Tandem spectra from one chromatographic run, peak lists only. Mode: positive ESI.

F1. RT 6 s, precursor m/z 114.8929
69.0698  27;
72.0808  100;
74.0962  38;
79.0541  79;
96.0807  31

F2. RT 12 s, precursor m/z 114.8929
50.9394  30;
69.0696  35;
72.0805  100;
74.0962  43;
79.0540  77;
96.0806  69

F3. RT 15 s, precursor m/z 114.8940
69.0696  38;
72.0806  100;
74.0964  78;
79.0541  81;
96.0808  71

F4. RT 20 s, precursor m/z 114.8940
69.0696  32;
72.0806  100;
74.0963  57;
79.0540  93;
96.0806  52;
97.0646  31

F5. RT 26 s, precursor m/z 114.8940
69.0698  67;
72.0806  97;
74.0962  78;
79.0540  100;
80.0575  30;
91.0574  28;
96.0806  65;
96.9435  26;
113.0320  28

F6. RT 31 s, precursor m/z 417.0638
83.9281  5;
87.0383  6;
112.8955  12;
119.0854  100;
120.0888  61;
139.9146  9;
354.2447  6

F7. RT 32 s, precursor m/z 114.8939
58.9180  43;
68.8803  32;
69.0698  48;
72.0806  94;
74.0599  41;
74.0963  53;
79.0541  96;
79.0820  37;
80.0573  32;
96.0806  100

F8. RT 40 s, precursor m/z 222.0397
98.9753  100;
116.9858  51;
134.9963  21;
140.0017  14;
148.0388  1;
158.0122  10;
176.0337  1;
181.0280  2;
194.0446  3;
222.0393  2

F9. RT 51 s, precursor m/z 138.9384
50.9244  5;
59.9702  4;
69.9763  4;
93.0447  52;
119.8724  4;
121.0395  100;
123.8500  4

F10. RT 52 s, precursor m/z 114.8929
69.0697  30;
72.0808  100;
79.0540  53;
96.0806  41

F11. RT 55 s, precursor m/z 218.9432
60.0670  7;
73.9990  5;
98.0443  6;
136.9400  100;
144.9268  5;
161.0279  6;
191.0447  27

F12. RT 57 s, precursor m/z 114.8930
69.0699  22;
72.0808  100;
79.0541  56;
96.0807  45;
114.8929  21

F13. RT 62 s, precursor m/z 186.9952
53.9966  5;
64.0058  6;
104.9922  100;
130.9620  6;
159.9290  5

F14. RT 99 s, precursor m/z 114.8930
54.9738  27;
69.0699  47;
72.0807  44;
74.0963  66;
79.0540  100;
96.0806  92;
97.0647  27;
97.0837  40

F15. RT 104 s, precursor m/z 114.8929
52.9099  30;
54.9863  30;
69.0697  40;
72.0807  71;
74.0964  63;
79.0541  78;
79.0841  30;
89.9777  31;
96.0807  100;
97.0650  45

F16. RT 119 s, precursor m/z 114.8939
69.0697  39;
72.0806  56;
74.0964  49;
79.0540  100;
96.0805  80;
109.9130  29

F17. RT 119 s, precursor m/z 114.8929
52.9934  29;
69.0697  47;
72.0807  56;
79.0541  79;
96.0806  100

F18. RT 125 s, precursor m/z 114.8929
69.0697  59;
72.0806  46;
74.0961  37;
79.0540  100;
87.9957  31;
92.8893  27;
96.0806  83;
97.0646  30

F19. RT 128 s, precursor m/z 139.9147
78.0419  10;
91.0541  4;
92.0575  20;
94.0732  16;
95.0491  9;
96.0524  17;
104.0575  26;
106.0479  6;
122.0679  100;
123.0711  5

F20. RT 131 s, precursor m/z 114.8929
54.9886  35;
55.9478  28;
69.0698  33;
70.0650  100;
72.0807  69;
74.0964  36;
79.0541  90;
86.9176  28;
96.0807  75;
108.9394  33

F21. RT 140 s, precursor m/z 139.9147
78.0418  9;
91.0542  5;
92.0576  22;
94.0733  17;
95.0490  6;
96.0524  19;
104.0575  24;
106.0479  6;
122.0679  100;
123.0712  5

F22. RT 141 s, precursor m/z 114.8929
69.0697  55;
72.0807  75;
74.0962  51;
79.0540  100;
80.0573  34;
95.0489  30;
96.0807  59;
97.0842  32;
107.9644  36

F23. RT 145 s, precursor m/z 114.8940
62.0089  25;
69.0697  28;
72.0806  69;
74.0963  100;
79.0540  65;
96.0806  70

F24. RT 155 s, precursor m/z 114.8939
69.0697  39;
72.0807  56;
74.0964  46;
76.9026  29;
79.0540  100;
96.0806  76;
99.1156  27

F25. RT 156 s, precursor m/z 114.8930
69.0698  42;
72.0807  60;
79.0540  100;
96.0807  52

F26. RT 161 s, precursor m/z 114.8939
70.0650  30;
72.0806  72;
79.0541  100;
96.0806  61;
97.0646  37

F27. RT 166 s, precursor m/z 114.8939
69.0698  47;
72.0807  92;
79.0541  100;
80.0575  30;
83.8940  27;
91.0569  26;
96.0807  74;
114.8931  37

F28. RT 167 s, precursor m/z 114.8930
69.0698  54;
72.0806  66;
79.0540  88;
96.0805  100

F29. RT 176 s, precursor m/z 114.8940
53.9886  27;
69.0698  57;
70.0650  28;
72.0807  59;
74.0963  46;
79.0540  100;
96.0806  51;
97.0649  40

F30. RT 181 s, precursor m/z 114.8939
69.0697  53;
72.0806  86;
74.0962  36;
79.0541  100;
91.0182  31;
96.0806  92;
97.0647  39

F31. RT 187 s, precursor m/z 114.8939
72.0807  68;
74.0964  34;
79.0540  100;
96.0807  62;
97.0646  40

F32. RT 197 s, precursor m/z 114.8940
61.0519  27;
69.0697  45;
72.0806  100;
79.0540  97;
96.0806  83

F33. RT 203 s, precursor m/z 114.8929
57.9669  40;
69.0698  56;
70.0649  39;
72.0806  97;
74.0965  39;
79.0540  100;
89.8677  33;
96.0805  57;
97.0646  45;
112.1454  35

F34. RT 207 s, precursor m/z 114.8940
69.0697  33;
72.0807  55;
74.0963  52;
79.0541  100;
87.0301  29;
96.0807  78

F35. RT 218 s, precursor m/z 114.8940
69.0698  45;
72.0806  80;
74.0680  26;
79.0463  27;
79.0541  100;
96.0806  41;
97.0649  40

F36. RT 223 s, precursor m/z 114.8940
69.0698  28;
72.0807  52;
72.0887  25;
79.0541  100;
96.0805  40

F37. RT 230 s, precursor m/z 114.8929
69.0698  44;
72.0808  52;
73.9502  25;
74.0600  29;
79.0541  74;
96.0806  100

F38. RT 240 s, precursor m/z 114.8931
69.0698  53;
72.0806  84;
79.0541  79;
96.0807  100

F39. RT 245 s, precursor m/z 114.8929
71.9903  32;
72.0807  67;
73.0647  30;
79.0541  100;
96.0807  46;
114.8932  30

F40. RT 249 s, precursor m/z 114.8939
61.9299  28;
63.9701  28;
64.0967  36;
69.0698  56;
72.0806  83;
74.0600  28;
74.0962  28;
79.0541  100;
96.0807  98

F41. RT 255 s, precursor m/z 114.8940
69.0697  30;
72.0807  63;
79.0541  100;
96.0807  69;
114.8931  30

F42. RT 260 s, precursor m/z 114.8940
69.0697  35;
72.0807  58;
79.0541  100;
85.0706  25;
91.0570  27;
96.0806  64;
97.0648  29;
112.1401  28

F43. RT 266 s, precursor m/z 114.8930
51.0276  35;
69.0699  30;
72.0806  100;
79.0542  55;
96.0806  79;
97.0646  29

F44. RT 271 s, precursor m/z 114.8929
69.0697  41;
72.0806  68;
74.0963  31;
79.0541  100;
96.0806  89;
97.0648  32

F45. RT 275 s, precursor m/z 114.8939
69.0698  59;
72.0806  100;
74.0963  54;
79.0541  92;
95.9013  30;
96.0805  50;
104.0731  31

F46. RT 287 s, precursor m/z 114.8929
53.9861  27;
72.0806  83;
79.0541  100;
96.0807  90

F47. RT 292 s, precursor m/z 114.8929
55.0337  36;
68.0228  30;
68.9277  31;
69.0698  38;
72.0807  76;
74.0964  43;
79.0541  100;
83.0765  31;
95.0584  33;
96.0807  64

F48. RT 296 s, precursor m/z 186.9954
57.3932  4;
80.1519  4;
90.4475  5;
93.3735  4;
103.5597  4;
104.9923  100;
105.3051  5;
112.8958  5;
136.1990  5;
173.4740  13

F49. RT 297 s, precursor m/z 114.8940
55.9275  26;
61.0156  28;
61.9569  28;
72.0806  79;
74.0600  49;
79.0541  100;
96.0807  70;
97.0645  35

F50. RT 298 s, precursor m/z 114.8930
69.0697  39;
72.0806  84;
74.0596  25;
74.0964  41;
79.0540  100;
83.9642  29;
96.0807  90;
97.0647  40

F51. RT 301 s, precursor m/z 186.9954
52.9579  4;
67.1009  4;
104.9923  100;
156.9108  4

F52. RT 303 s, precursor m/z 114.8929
65.0730  29;
69.0697  42;
72.0806  53;
79.0541  100;
96.0805  31;
111.0416  30

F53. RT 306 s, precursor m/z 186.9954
50.9128  4;
82.0517  3;
104.9922  100;
124.8962  4;
127.0648  4;
140.0062  4

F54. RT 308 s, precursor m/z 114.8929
58.9244  29;
59.8977  28;
61.9909  30;
69.0698  58;
72.0808  73;
79.0542  100;
96.0806  91;
103.9136  33

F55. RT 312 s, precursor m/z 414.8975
106.0564  1;
112.8953  2;
136.9400  100;
160.9007  2;
176.8749  4;
190.0347  1;
218.9427  29;
234.9167  18;
252.2744  1;
301.7520  1

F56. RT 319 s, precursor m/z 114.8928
69.0698  33;
71.0290  27;
72.0806  87;
79.0540  100;
96.0805  44;
99.0408  34

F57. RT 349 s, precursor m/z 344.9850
50.9718  2;
90.8703  3;
98.9187  5;
104.9923  100;
128.9533  4;
144.9272  14;
198.9891  3;
262.9809  56

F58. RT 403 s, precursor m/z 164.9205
62.9201  6;
82.9447  8;
101.0083  30;
105.0775  6;
107.0601  7;
119.0188  100;
121.0575  6;
137.0292  12;
142.0346  43;
160.0447  6

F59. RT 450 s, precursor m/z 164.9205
58.0266  5;
95.0543  5;
101.0082  33;
106.9898  6;
119.0188  100;
137.0291  17;
142.0346  60;
160.0451  11

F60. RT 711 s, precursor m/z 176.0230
51.9465  6;
118.0861  100;
150.1563  6;
163.2131  5;
164.9213  6

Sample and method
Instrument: Thermo Fusion
Sample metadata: run type: standard; method: positive ion mode; material: metabolite standards
Title: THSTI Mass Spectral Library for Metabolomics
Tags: metabolomics, standards
Repository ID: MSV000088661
